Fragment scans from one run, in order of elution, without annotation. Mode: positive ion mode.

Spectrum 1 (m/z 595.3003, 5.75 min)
222.0703 (999), 183.0955 (981), 135.0797 (962), 139.1415 (962), 195.1447 (925), 321.2778 (925), 189.1391 (888), 191.0462 (869), 320.2334 (869), 299.0663 (851), 363.2010 (851), 486.1884 (851), 554.3860 (851), 118.8542 (832), 201.0860 (832), 291.1178 (832), 465.1509 (832), 446.1412 (814), 539.8530 (814), 593.3510 (814), 148.8991 (796), 175.0740 (796)

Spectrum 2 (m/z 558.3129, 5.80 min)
331.1427 (999), 555.2697 (870), 195.1418 (831), 453.2567 (831), 177.0928 (817), 145.1107 (805), 189.1473 (805), 516.7535 (791), 556.2986 (766), 361.1897 (752), 516.3373 (752), 226.1040 (740), 445.2252 (727), 480.2080 (701), 525.2631 (701), 372.2687 (688), 189.0953 (675), 340.1870 (675), 529.0637 (675), 91.0577 (662), 163.0710 (662), 502.9934 (662)

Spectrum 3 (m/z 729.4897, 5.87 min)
273.1469 (999), 361.2378 (862), 274.1489 (837), 337.1731 (831), 271.1297 (699), 356.1975 (656), 248.1390 (599), 252.1976 (593), 159.0746 (575), 727.4278 (556), 533.2885 (506), 347.2233 (493), 373.2229 (475), 436.2426 (462), 179.1023 (443), 285.1822 (406), 403.2264 (393), 179.1556 (387), 349.2355 (387), 259.1241 (381), 191.1044 (375), 224.1483 (375)

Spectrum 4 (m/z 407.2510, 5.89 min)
405.2588 (999), 223.0653 (153), 373.2377 (121), 107.0515 (119), 277.9029 (119), 169.0933 (117), 165.0700 (111), 209.1294 (111), 225.1061 (111), 284.1585 (109), 291.1760 (109), 294.2473 (109), 345.1279 (109), 347.1962 (107), 241.2007 (104), 174.1355 (102), 211.0737 (102), 236.0757 (102), 327.1481 (102), 356.9441 (102), 142.0609 (100), 278.2256 (100)

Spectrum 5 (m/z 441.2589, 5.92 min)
381.2023 (999), 321.1832 (365), 382.2067 (265), 161.1314 (88), 287.1379 (68), 147.1180 (58), 306.1946 (53), 213.1689 (52), 379.2086 (51), 400.2102 (50), 119.0854 (49), 226.0621 (49), 383.2049 (49), 121.0972 (48), 319.1977 (47), 322.1846 (47), 391.1644 (47), 139.0053 (46), 283.1321 (46), 313.6678 (46), 361.2501 (45), 201.1223 (44)

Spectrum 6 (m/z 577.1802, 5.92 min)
149.0217 (999), 193.0500 (901), 385.0885 (248), 386.0994 (183), 325.0700 (160), 343.0781 (143), 187.1435 (110), 301.1623 (107), 198.0858 (98), 341.1566 (95), 121.0688 (91), 195.0528 (91), 467.7727 (91), 408.2489 (88), 573.8267 (88), 237.1129 (86), 265.1850 (86), 413.1857 (86), 192.0349 (84), 317.1635 (81), 250.0801 (79), 342.0688 (79)

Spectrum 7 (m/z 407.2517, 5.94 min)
405.2610 (999), 347.1955 (112), 301.2281 (106), 290.0864 (97), 148.0528 (95), 173.1308 (92), 167.9975 (89), 190.0065 (89), 177.0069 (87), 378.2367 (87), 359.1766 (85), 199.0142 (84), 305.0953 (84), 312.7030 (84), 153.1277 (82), 222.1311 (82), 253.1519 (82), 385.0835 (82), 202.0466 (81), 319.6745 (81), 222.9639 (79), 240.0857 (79)

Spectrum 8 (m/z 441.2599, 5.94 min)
381.2025 (999), 321.1804 (352), 382.2060 (267), 322.1806 (110), 439.2982 (59), 383.1942 (57), 212.0199 (55), 392.1769 (49), 175.1530 (45), 366.2264 (44), 250.9524 (43), 293.1875 (43), 321.2385 (43), 323.1974 (43), 159.0803 (42), 229.1186 (42), 219.0643 (42), 92.0651 (40), 133.1028 (40), 438.2922 (40), 145.1084 (39), 340.1870 (39)

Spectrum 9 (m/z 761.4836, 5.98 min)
394.3298 (999), 273.1467 (505), 436.2423 (460), 192.1122 (448), 551.2672 (431), 545.2837 (409), 441.2166 (403), 287.1613 (397), 434.2403 (352), 329.1703 (335), 341.2795 (335), 757.3221 (329), 419.1925 (324), 699.4255 (324), 327.1583 (307), 507.2942 (307), 320.2490 (295), 743.4844 (295), 119.0804 (289), 173.0713 (289), 351.1816 (289), 421.2283 (289)

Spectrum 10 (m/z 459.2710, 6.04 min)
399.2153 (999), 339.1936 (347), 400.2161 (301), 340.1962 (71), 401.2203 (65), 311.1959 (62), 371.2182 (54), 321.1833 (43), 381.2047 (31), 382.2098 (30)

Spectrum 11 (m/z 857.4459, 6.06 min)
367.1357 (999), 309.1307 (739), 667.2947 (717), 581.2505 (627), 395.1626 (500), 571.2340 (462), 281.0981 (452), 420.1774 (430), 471.1834 (430), 399.2173 (420), 299.1138 (404), 553.2454 (404), 557.2144 (398), 208.1553 (393), 506.2456 (382), 320.2523 (367), 460.2405 (361), 509.2906 (356), 657.2822 (351), 472.1841 (335), 572.2370 (330), 753.3224 (330)

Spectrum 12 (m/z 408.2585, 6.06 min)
405.2572 (999), 406.2587 (661), 159.1236 (466), 326.8428 (443), 372.1703 (443), 237.1568 (436), 283.2037 (428), 234.1079 (421), 398.1999 (406), 222.9706 (398), 228.1655 (391), 335.6956 (391), 223.0984 (383), 300.1491 (383), 245.1270 (368), 249.0594 (368), 314.1982 (361), 373.3000 (361), 376.0852 (353), 106.0697 (346), 121.1000 (346), 343.2234 (346)

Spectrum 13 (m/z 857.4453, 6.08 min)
581.2543 (999), 381.1515 (851), 495.2253 (803), 309.1281 (558), 395.1653 (530), 409.1814 (517), 453.1777 (441), 753.3141 (434), 667.3076 (407), 281.1012 (393), 485.1999 (382), 496.2212 (341), 743.3088 (341), 571.2318 (338), 471.1901 (327), 367.1317 (317), 553.2303 (310), 226.9434 (289), 324.1388 (276), 567.2334 (276), 467.1889 (262), 557.2104 (255)

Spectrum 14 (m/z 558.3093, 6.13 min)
345.1728 (999), 245.1160 (880), 346.1715 (821), 206.1213 (785), 170.0705 (761), 343.1861 (749), 434.7192 (690), 413.2274 (666), 227.1083 (606), 347.1795 (606), 382.8382 (571), 495.3690 (571), 479.3156 (559), 270.0924 (547), 291.1966 (547), 247.1406 (535), 357.1323 (535), 462.6959 (535), 291.1626 (511), 256.0806 (500), 263.1544 (500), 331.1852 (500)

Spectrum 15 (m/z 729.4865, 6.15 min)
727.4558 (999), 727.3906 (235), 339.1967 (215), 273.1469 (210), 265.1439 (180), 295.1531 (135), 422.2378 (132), 559.1590 (126), 345.1431 (116), 274.1490 (112), 281.1557 (109), 219.0768 (107), 242.2128 (100), 361.2081 (100), 265.9644 (98), 497.2448 (98), 215.7490 (96), 357.2266 (96), 137.0791 (94), 434.6656 (93), 458.2760 (93), 659.2896 (93)

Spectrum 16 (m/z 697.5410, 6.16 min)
564.2390 (999), 241.1268 (969), 427.2495 (969), 576.4300 (907), 523.3063 (861), 545.1948 (784), 583.4033 (784), 654.3930 (784), 499.0393 (768), 219.0738 (753), 319.2131 (753), 333.1768 (753), 382.2273 (753), 664.4456 (753), 694.8321 (753), 127.9777 (738), 339.1867 (722), 316.1943 (707), 320.2451 (707), 402.1770 (707), 668.4865 (707), 183.1068 (692)

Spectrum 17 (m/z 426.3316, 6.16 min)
214.9167 (999), 419.1310 (932), 271.2484 (898), 298.1593 (881), 209.0434 (864), 209.0952 (864), 148.0847 (813), 155.1121 (813), 320.9435 (813), 121.0955 (796), 225.1601 (796), 316.1094 (762), 341.2007 (762), 215.1064 (745), 257.1264 (745), 316.1837 (745), 371.3336 (728), 423.2072 (728), 109.1025 (711), 207.1027 (711), 335.1158 (711), 133.0959 (695)

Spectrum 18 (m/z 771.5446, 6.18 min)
369.1985 (999), 427.2177 (857), 273.1509 (739), 756.4548 (726), 195.0951 (688), 393.2428 (688), 411.2556 (688), 461.2715 (675), 577.3714 (675), 730.4412 (675), 411.2233 (662), 427.3029 (662), 330.1827 (649), 356.1965 (649), 449.2628 (649), 534.1863 (649), 709.4341 (649), 356.1402 (636), 581.2899 (636), 644.2703 (636), 209.1181 (623), 320.2542 (610)

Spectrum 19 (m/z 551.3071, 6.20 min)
521.2526 (999), 477.2258 (624), 493.2620 (479), 533.2127 (427), 523.2629 (422), 447.2284 (398), 549.3610 (398), 533.2596 (346), 549.2393 (346), 420.2337 (341), 261.1570 (335), 505.2403 (335), 135.0517 (318), 511.2104 (318), 491.2147 (312), 493.2312 (312), 316.1592 (306), 481.2593 (306), 511.6064 (306), 314.1568 (295), 349.7025 (295), 350.1790 (289)

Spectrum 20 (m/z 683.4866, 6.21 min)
623.2489 (999), 640.2361 (999), 432.7304 (913), 603.3069 (913), 608.2656 (899), 190.1512 (885), 156.0755 (813), 135.1173 (799), 190.1293 (799), 620.9258 (770), 372.1627 (742), 373.2424 (728), 641.2639 (728), 289.2238 (713), 355.1781 (713), 297.1363 (685), 415.2614 (685), 339.2456 (671), 372.2088 (671), 542.1558 (671), 661.3409 (671), 191.1405 (656)

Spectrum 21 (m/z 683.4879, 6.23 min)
681.3145 (999), 380.1835 (881), 315.1902 (797), 681.3784 (749), 403.6992 (690), 621.2394 (678), 133.1023 (631), 180.0790 (631), 333.2568 (619), 321.1612 (607), 649.3272 (607), 134.0989 (595), 330.0456 (595), 495.2455 (595), 508.2222 (595), 602.3113 (595), 663.8457 (595), 269.1483 (583), 527.9355 (583), 647.1838 (583), 299.2016 (571), 369.2962 (571)

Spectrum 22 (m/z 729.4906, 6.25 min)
382.2126 (999), 727.4622 (867), 273.1456 (806), 274.1516 (740), 302.1472 (349), 259.1290 (234), 248.1396 (213), 159.0793 (185), 192.1104 (165), 177.0868 (143), 191.1027 (143), 383.2131 (132), 337.1583 (128), 353.2101 (127), 727.3832 (123), 339.1918 (121), 261.1431 (119), 356.1941 (117), 341.1764 (115), 370.2141 (114), 233.1146 (113), 271.1308 (108)

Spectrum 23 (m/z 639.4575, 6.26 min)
302.2133 (999), 146.9368 (472), 405.7055 (452), 592.3940 (445), 637.4230 (405), 206.0789 (392), 95.9146 (378), 592.6895 (371), 491.5899 (364), 537.8458 (364), 179.1084 (358), 315.2046 (358), 172.1144 (351), 542.7632 (351), 163.0693 (344), 175.0643 (344), 601.1940 (344), 271.1301 (337), 585.3911 (337), 466.2525 (331), 567.2693 (331), 159.0785 (324)

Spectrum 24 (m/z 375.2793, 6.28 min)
373.2358 (999), 149.0951 (291), 211.8850 (259), 194.1601 (254), 373.1915 (254), 291.1806 (245), 179.0367 (236), 329.3309 (236), 155.1497 (231), 324.6703 (227), 355.2743 (227), 129.0656 (222), 149.0652 (222), 344.2315 (222), 257.0378 (217), 301.1385 (217), 60.9440 (213), 138.0648 (208), 215.9982 (208), 220.1126 (208), 221.0880 (208), 329.8693 (208)

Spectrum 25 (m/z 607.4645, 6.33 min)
333.2038 (999), 301.1422 (751), 441.2765 (442), 273.1035 (415), 287.1357 (389), 603.7382 (389), 160.1192 (375), 109.0688 (349), 288.9190 (349), 308.2294 (349), 472.1406 (342), 225.1601 (335), 302.1348 (335), 339.1684 (335), 464.2643 (335), 165.0881 (328), 392.7617 (328), 566.2546 (328), 459.1711 (322), 261.0474 (315), 417.1909 (315), 133.9837 (302)

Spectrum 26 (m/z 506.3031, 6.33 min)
192.1022 (999), 164.1086 (971), 260.1960 (597), 333.7037 (597), 305.0858 (560), 385.4675 (551), 131.0899 (541), 205.1198 (541), 137.0581 (532), 232.9308 (504), 457.6967 (476), 489.1609 (448), 160.0713 (439), 341.2020 (439), 469.3190 (439), 155.0636 (429), 414.2114 (429), 105.0676 (420), 119.0847 (420), 204.1518 (420), 158.0708 (401), 369.2048 (401)

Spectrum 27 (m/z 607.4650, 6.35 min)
333.2033 (999), 273.1465 (586), 605.3356 (550), 593.4089 (472), 383.2294 (460), 441.2733 (413), 312.0950 (407), 301.1388 (377), 387.2469 (365), 231.1430 (359), 341.0655 (359), 317.1359 (335), 276.1605 (317), 279.1651 (317), 211.1445 (311), 331.1451 (305), 369.2153 (305), 509.2223 (305), 199.1409 (299), 447.6861 (299), 160.0812 (293), 165.0572 (293)

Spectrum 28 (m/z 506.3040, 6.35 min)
164.1059 (999), 192.1001 (401), 503.3649 (331), 119.0128 (299), 392.1658 (294), 305.0993 (289), 188.1117 (271), 172.0695 (261), 97.0835 (257), 261.1886 (252), 341.1684 (247), 150.0918 (243), 199.0398 (243), 247.1404 (243), 471.2798 (243), 338.0692 (238), 90.8908 (233), 120.0813 (233), 136.1257 (233), 145.0655 (233), 151.1078 (233), 195.1200 (233)

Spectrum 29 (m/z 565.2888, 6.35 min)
550.2220 (999), 522.2227 (656), 521.2142 (565), 477.2312 (449), 551.2231 (449), 493.2477 (398), 536.2334 (354), 537.2493 (347), 547.2338 (347), 519.2264 (281), 478.2248 (262), 545.2173 (241), 563.7780 (237), 494.2094 (222), 471.7638 (219), 186.1461 (215), 458.1816 (212), 563.7400 (197), 335.2574 (193), 359.1697 (193), 214.1410 (182), 425.7118 (182)

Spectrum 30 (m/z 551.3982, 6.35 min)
260.1199 (999), 332.1813 (904), 549.3729 (851), 479.2412 (816), 171.0650 (756), 261.1242 (721), 481.2649 (634), 507.2750 (591), 509.2475 (521), 465.2472 (513), 507.2356 (513), 549.2682 (513), 222.8870 (504), 277.1744 (504), 363.0992 (495), 466.2556 (495), 185.1211 (469), 205.1241 (469), 133.0980 (461), 196.1694 (461), 192.0574 (452), 410.2146 (443)

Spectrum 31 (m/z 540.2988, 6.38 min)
359.1891 (999), 205.1189 (907), 245.1147 (652), 377.1310 (475), 538.3405 (461), 160.0341 (383), 190.9969 (375), 325.1765 (375), 173.1415 (361), 296.2648 (361), 375.2550 (361), 456.1431 (354), 468.2385 (354), 311.6766 (347), 212.1274 (340), 371.2255 (340), 451.2449 (340), 472.2479 (333), 482.1883 (333), 484.1637 (333), 137.0555 (326), 294.1004 (326)

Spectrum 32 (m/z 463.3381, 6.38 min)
253.0967 (999), 220.1037 (945), 270.2164 (810), 400.4579 (796), 179.0025 (756), 228.1229 (756), 303.1798 (756), 168.0648 (742), 154.1022 (729), 163.1145 (729), 354.2755 (716), 410.1862 (702), 119.0823 (688), 134.0618 (688), 142.0561 (688), 177.0178 (688), 186.0863 (688), 206.9935 (688), 373.2491 (688), 107.0864 (675), 242.9686 (675), 171.0216 (662)

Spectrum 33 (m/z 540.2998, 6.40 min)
205.1202 (999), 204.0636 (994), 160.0346 (725), 245.1137 (591), 318.1305 (591), 359.1802 (578), 538.2869 (413), 482.1864 (330), 231.1316 (300), 161.0396 (278), 258.1261 (261), 483.1838 (252), 522.2662 (248), 163.0765 (243), 305.6803 (230), 120.0813 (226), 408.6885 (226), 496.0336 (226), 201.1796 (208), 245.0706 (208), 246.1154 (208), 511.3176 (208)

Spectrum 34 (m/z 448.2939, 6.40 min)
234.1466 (999), 446.3161 (382), 235.1452 (292), 359.1794 (253), 446.2761 (253), 208.1275 (244), 310.9395 (240), 446.7520 (240), 318.1790 (219), 344.8434 (214), 218.0644 (210), 232.1022 (210), 369.2385 (210), 445.2977 (210), 431.2672 (206), 109.0624 (202), 162.1021 (197), 176.1188 (197), 241.1514 (197), 210.1201 (193), 396.4895 (193), 156.0752 (189)

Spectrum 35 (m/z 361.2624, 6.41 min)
359.2101 (999), 139.0409 (764), 293.6981 (588), 241.0123 (519), 137.0556 (509), 270.2036 (500), 320.1131 (490), 193.1513 (480), 287.0376 (480), 319.2448 (480), 107.0886 (470), 277.1206 (470), 175.0876 (460), 227.1473 (460), 263.1931 (460), 192.1403 (451), 203.1746 (451), 119.0846 (441), 186.1459 (441), 201.1288 (441), 206.1213 (441), 230.0540 (431)

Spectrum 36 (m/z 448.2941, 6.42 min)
234.1460 (999), 235.1479 (278), 176.1032 (218), 207.1257 (182), 113.0579 (172), 446.2984 (172), 240.1422 (169), 187.1089 (162), 415.0140 (162), 139.0341 (159), 161.1090 (159), 194.0737 (159), 174.1332 (155), 366.0031 (155), 375.2675 (155), 197.1411 (152), 209.0780 (152), 213.1233 (152), 311.1997 (152), 357.1967 (152), 387.2124 (152), 243.1369 (149)

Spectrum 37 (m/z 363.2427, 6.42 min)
361.2333 (999), 193.1432 (513), 158.9679 (353), 222.1438 (276), 245.0709 (206), 283.1534 (203), 327.2459 (200), 242.0953 (193), 194.1526 (190), 350.1938 (190), 343.1681 (187), 109.0667 (183), 329.2579 (177), 346.2706 (173), 204.1150 (170), 154.0754 (167), 208.1358 (167), 269.2267 (167), 112.0360 (163), 192.1322 (163), 326.1739 (163), 352.7122 (163)

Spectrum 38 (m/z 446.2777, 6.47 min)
375.2452 (999), 323.2155 (613), 382.2004 (534), 247.2098 (524), 338.1212 (514), 117.0994 (504), 165.1215 (504), 444.2032 (504), 207.1716 (485), 333.1662 (485), 166.9988 (475), 277.1400 (475), 326.0087 (465), 215.1300 (455), 249.1458 (455), 306.1264 (455), 377.2055 (455), 222.1068 (445), 309.1248 (445), 377.0779 (445), 381.2361 (445), 437.3839 (445)

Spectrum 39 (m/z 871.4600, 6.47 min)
295.1090 (999), 446.2410 (862), 509.2327 (726), 381.1517 (690), 447.2459 (678), 481.2038 (625), 323.1419 (577), 281.0969 (535), 395.1710 (529), 681.3106 (517), 562.3170 (422), 448.2647 (416), 571.2356 (399), 419.3001 (387), 368.1423 (381), 423.1929 (381), 385.1498 (345), 467.1934 (345), 171.1105 (339), 595.2690 (339), 682.3195 (339), 209.0723 (333)

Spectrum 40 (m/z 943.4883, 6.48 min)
447.0655 (999), 449.0675 (785), 485.0410 (737), 581.2559 (726), 667.2878 (711), 381.1537 (695), 753.3297 (689), 395.1673 (614), 839.3634 (609), 467.1859 (577), 558.2108 (550), 567.2339 (550), 481.2050 (545), 295.1161 (540), 309.1379 (454), 367.1389 (454), 495.2188 (438), 572.2512 (427), 487.0261 (385), 553.2178 (379), 195.0640 (374), 471.1839 (374)

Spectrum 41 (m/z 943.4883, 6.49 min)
667.3027 (999), 471.1826 (925), 753.3232 (857), 381.1557 (740), 419.2789 (690), 571.2437 (612), 581.2596 (539), 657.2701 (504), 653.2814 (500), 481.1960 (495), 385.1421 (470), 395.1698 (470), 558.2234 (450), 295.1128 (431), 485.1966 (426), 639.2552 (426), 668.3040 (421), 495.2199 (411), 281.1018 (397), 573.2550 (397), 553.2212 (387), 940.5143 (377)

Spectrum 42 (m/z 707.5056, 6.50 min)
347.2223 (999), 269.1891 (459), 348.2247 (432), 150.1062 (238), 149.0957 (219), 375.2489 (200), 312.2080 (188), 385.2332 (186), 376.2531 (171), 131.0843 (163), 213.1610 (160), 287.2021 (160), 705.1650 (150), 349.2359 (144), 599.1342 (136), 705.4661 (135), 270.1855 (133), 197.1287 (129), 310.2103 (127), 375.2866 (121), 315.2466 (117), 423.3072 (115)

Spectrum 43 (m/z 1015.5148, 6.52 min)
481.2056 (999), 567.2373 (946), 281.0969 (726), 653.2731 (721), 901.3662 (721), 643.2537 (717), 729.2919 (609), 825.3568 (551), 654.2579 (517), 395.1580 (507), 912.4089 (458), 557.2201 (439), 644.2603 (424), 471.1719 (414), 665.4677 (390), 1013.6176 (346), 453.1672 (331), 568.2433 (317), 625.2513 (317), 310.1421 (302), 815.3295 (302), 539.2136 (297)

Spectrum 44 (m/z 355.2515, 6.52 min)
227.1263 (999), 165.0900 (778), 121.0636 (351), 228.1300 (332), 139.0750 (119), 323.2019 (115), 353.2628 (106), 166.1011 (105), 209.1199 (101), 127.0764 (82), 94.0736 (81), 171.0739 (79), 195.1146 (75), 218.1233 (75), 91.0564 (72), 314.3354 (72), 127.1458 (71), 180.1002 (71), 238.0094 (69), 334.1982 (69), 73.8840 (68), 313.2339 (68)

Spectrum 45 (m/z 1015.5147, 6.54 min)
471.1873 (999), 665.4604 (862), 653.2764 (806), 557.2222 (643), 367.1382 (620), 567.2391 (583), 825.3421 (454), 826.3513 (439), 453.1777 (416), 739.3145 (405), 740.3253 (401), 481.2046 (393), 643.2544 (352), 281.0976 (337), 568.2382 (306), 395.1643 (284), 644.2572 (276), 711.2736 (246), 205.1312 (242), 539.2003 (231), 817.3696 (231), 209.1642 (216)

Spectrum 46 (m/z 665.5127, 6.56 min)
375.2495 (999), 376.2558 (432), 267.1375 (335), 539.2354 (329), 499.3223 (324), 657.7169 (293), 109.0979 (288), 259.0897 (283), 391.2138 (278), 513.3395 (278), 171.1131 (273), 190.1319 (268), 651.4387 (268), 395.7176 (263), 609.2278 (263), 663.4400 (263), 289.1695 (252), 498.6750 (252), 581.3771 (252), 591.2673 (252), 322.8790 (242), 364.2815 (242)

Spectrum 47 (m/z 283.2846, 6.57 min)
155.0825 (999), 281.2271 (797), 249.1812 (743), 179.9749 (702), 110.1231 (662), 188.1230 (635), 197.1131 (635), 163.0488 (621), 165.0779 (621), 251.2029 (607), 151.1105 (581), 186.1111 (581), 241.0744 (581), 245.2308 (581), 203.1436 (567), 161.1331 (553), 234.1262 (553), 97.0994 (540), 197.1885 (540), 263.1999 (540), 117.0670 (527), 205.1256 (527)

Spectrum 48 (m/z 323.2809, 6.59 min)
307.2597 (999), 320.2416 (744), 153.1306 (716), 321.2028 (579), 303.2220 (496), 146.0766 (365), 291.1696 (358), 263.2289 (344), 262.2224 (331), 271.2517 (324), 185.1133 (317), 223.2054 (310), 185.0889 (303), 258.2350 (303), 218.2028 (296), 147.0790 (289), 156.0977 (289), 211.1695 (289), 289.2608 (289), 305.1988 (289), 165.1623 (282), 222.1600 (282)

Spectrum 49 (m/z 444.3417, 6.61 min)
375.2485 (999), 376.2424 (494), 365.1310 (444), 247.1467 (411), 323.1933 (400), 232.1384 (394), 435.6947 (355), 319.2091 (333), 281.0937 (327), 193.8876 (322), 287.1926 (316), 302.9305 (305), 199.1129 (283), 291.2338 (283), 391.6812 (283), 161.0932 (272), 257.1452 (272), 319.3016 (272), 379.1824 (272), 227.1471 (266), 328.1568 (266), 424.1406 (266)

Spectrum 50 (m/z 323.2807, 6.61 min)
305.2409 (999), 197.1379 (940), 307.2625 (797), 236.8837 (761), 290.2463 (702), 107.0906 (654), 186.1081 (630), 168.0752 (583), 250.9470 (583), 206.1584 (571), 320.2447 (571), 121.1007 (559), 93.0667 (535), 285.2255 (535), 321.1571 (535), 109.1019 (523), 128.0586 (500), 198.1424 (500), 279.2682 (500), 283.0826 (500), 137.0020 (488), 144.9672 (488)

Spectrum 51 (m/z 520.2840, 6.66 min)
517.3792 (999), 457.2144 (693), 205.1244 (571), 145.1042 (502), 121.1066 (381), 226.1739 (306), 231.1347 (306), 518.3756 (306), 325.2402 (300), 481.3024 (300), 427.7603 (294), 170.9206 (289), 476.4190 (277), 153.0569 (266), 476.8795 (266), 135.0849 (260), 357.1646 (260), 371.1039 (260), 480.2406 (260), 109.1208 (248), 361.1270 (248), 469.3904 (248)

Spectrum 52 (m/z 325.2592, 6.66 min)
267.2125 (999), 323.2574 (909), 316.2867 (471), 273.1432 (455), 215.1796 (422), 165.0678 (414), 155.1026 (382), 286.3069 (365), 177.1666 (357), 236.0579 (357), 265.1442 (357), 268.2155 (357), 248.1486 (349), 173.1289 (341), 285.1742 (341), 286.1790 (341), 156.0954 (333), 155.1470 (325), 246.1284 (325), 247.2380 (325), 136.9301 (317), 225.1335 (317)

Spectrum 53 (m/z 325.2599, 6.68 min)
309.2473 (999), 267.2135 (905), 267.1628 (756), 255.0850 (743), 322.2250 (729), 173.1374 (716), 284.1322 (702), 151.1075 (661), 279.2155 (661), 152.1472 (635), 293.2859 (621), 209.1336 (608), 317.1366 (608), 229.0472 (567), 247.1472 (567), 205.1541 (553), 222.1809 (540), 223.1341 (540), 288.0302 (540), 153.0962 (527), 170.0500 (527), 183.1212 (527)

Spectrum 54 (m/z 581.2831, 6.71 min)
501.2293 (999), 502.2348 (626), 519.2391 (550), 503.2020 (496), 563.2300 (491), 504.2249 (466), 520.2415 (453), 579.2965 (373), 249.1470 (322), 545.2122 (313), 538.2451 (288), 493.2597 (284), 579.3691 (279), 489.2278 (271), 517.1757 (267), 537.3279 (241), 124.0834 (237), 545.1666 (233), 123.1143 (229), 520.4168 (224), 187.1060 (220), 424.6862 (220)

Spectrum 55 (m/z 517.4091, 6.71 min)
515.2814 (999), 226.9554 (630), 242.1136 (630), 515.5341 (587), 169.1012 (543), 262.0772 (543), 343.1824 (543), 367.2449 (543), 381.2433 (543), 485.2948 (543), 187.1468 (532), 100.0732 (500), 332.1928 (500), 151.0688 (489), 317.6573 (489), 496.8229 (489), 197.0961 (478), 293.1526 (478), 393.2129 (478), 457.2708 (478), 325.2110 (467), 159.0857 (456)

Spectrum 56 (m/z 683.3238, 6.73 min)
582.2397 (999), 553.2444 (614), 567.2288 (587), 375.2556 (475), 655.3643 (392), 554.2439 (384), 583.2526 (372), 668.2565 (349), 355.2232 (317), 533.2162 (301), 582.3461 (289), 539.2275 (277), 569.2292 (277), 537.2405 (266), 550.2577 (254), 555.2600 (238), 424.7807 (234), 566.2400 (234), 327.2241 (226), 305.1748 (218), 375.1824 (218), 537.5957 (214)

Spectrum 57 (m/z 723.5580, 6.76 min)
557.3640 (999), 273.1475 (912), 149.1061 (738), 721.3883 (695), 179.0868 (663), 320.2629 (652), 617.6318 (652), 272.1790 (630), 578.3237 (630), 357.2266 (619), 144.0917 (608), 587.2890 (608), 375.3058 (597), 497.2403 (597), 721.4111 (597), 721.4993 (597), 383.6956 (586), 538.2928 (586), 338.1868 (576), 339.1940 (576), 450.2717 (576), 721.1016 (576)

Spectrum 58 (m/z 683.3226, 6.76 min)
582.2437 (999), 567.2296 (592), 554.2487 (287), 583.2532 (267), 568.2335 (264), 553.2431 (243), 681.3456 (226), 569.2374 (214), 533.2360 (208), 564.2531 (190), 168.0858 (176), 96.0666 (167), 199.0260 (164), 566.2468 (161), 513.8096 (152), 271.1665 (146), 522.2281 (146), 145.1013 (144), 214.1180 (144), 356.2305 (144), 565.2531 (144), 590.2110 (144)

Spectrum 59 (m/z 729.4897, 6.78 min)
375.2500 (999), 273.1433 (728), 727.4504 (668), 727.3989 (645), 248.1363 (382), 365.2069 (378), 575.3370 (373), 377.2432 (359), 727.4101 (332), 177.0876 (295), 327.1912 (290), 236.1582 (285), 679.3761 (281), 382.2102 (276), 397.2204 (276), 370.2140 (267), 463.2747 (262), 274.1522 (249), 641.3933 (249), 217.1286 (244), 120.0463 (239), 246.1308 (239)

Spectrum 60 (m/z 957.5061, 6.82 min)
571.2425 (999), 485.2042 (926), 581.2559 (728), 681.3134 (708), 323.1458 (655), 567.2444 (556), 481.2084 (529), 533.3365 (523), 409.1795 (496), 509.2405 (483), 658.2858 (476), 424.2073 (463), 595.2700 (463), 553.2399 (456), 572.2490 (456), 657.2567 (450), 486.1949 (437), 381.1543 (430), 559.9836 (430), 495.2242 (417), 672.2848 (417), 596.2755 (377)

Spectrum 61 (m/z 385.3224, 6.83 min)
315.1798 (999), 383.3113 (944), 213.1700 (842), 348.2895 (721), 209.0830 (518), 335.2911 (518), 105.0698 (509), 315.1435 (509), 198.0728 (500), 348.1932 (500), 153.1210 (481), 182.1093 (472), 197.0602 (472), 132.0923 (463), 205.0801 (463), 161.1561 (453), 259.1765 (453), 308.2054 (426), 323.1991 (426), 214.0474 (416), 246.1378 (407), 297.1499 (407)

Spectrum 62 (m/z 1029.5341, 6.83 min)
581.2567 (999), 471.1838 (760), 839.3668 (739), 667.2972 (710), 557.2194 (675), 539.2081 (640), 409.1728 (626), 658.2874 (612), 657.2674 (521), 568.2441 (450), 668.2898 (450), 309.1193 (429), 553.2365 (429), 829.3478 (415), 654.2680 (401), 925.4114 (401), 371.2995 (394), 155.1024 (380), 829.4049 (380), 915.3889 (380), 496.2208 (373), 514.3699 (366)

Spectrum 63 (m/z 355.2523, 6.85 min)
323.1978 (999), 327.1954 (910), 353.2141 (755), 117.0713 (644), 123.0791 (622), 214.1676 (622), 335.1560 (600), 179.1162 (588), 134.0966 (577), 199.9537 (566), 62.0786 (555), 279.1589 (555), 304.6724 (555), 181.0814 (544), 275.1565 (522), 66.0948 (511), 137.1304 (511), 148.1114 (500), 203.0387 (500), 301.1808 (500), 315.2295 (500), 165.0891 (488)

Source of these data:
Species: Cyanobacteria
Acquired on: maXis
Preparation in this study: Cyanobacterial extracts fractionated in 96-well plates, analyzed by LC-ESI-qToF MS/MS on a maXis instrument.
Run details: method: LC-ESI-qToF MS/MS, maXis
Project: Cyanobacteria
Accession: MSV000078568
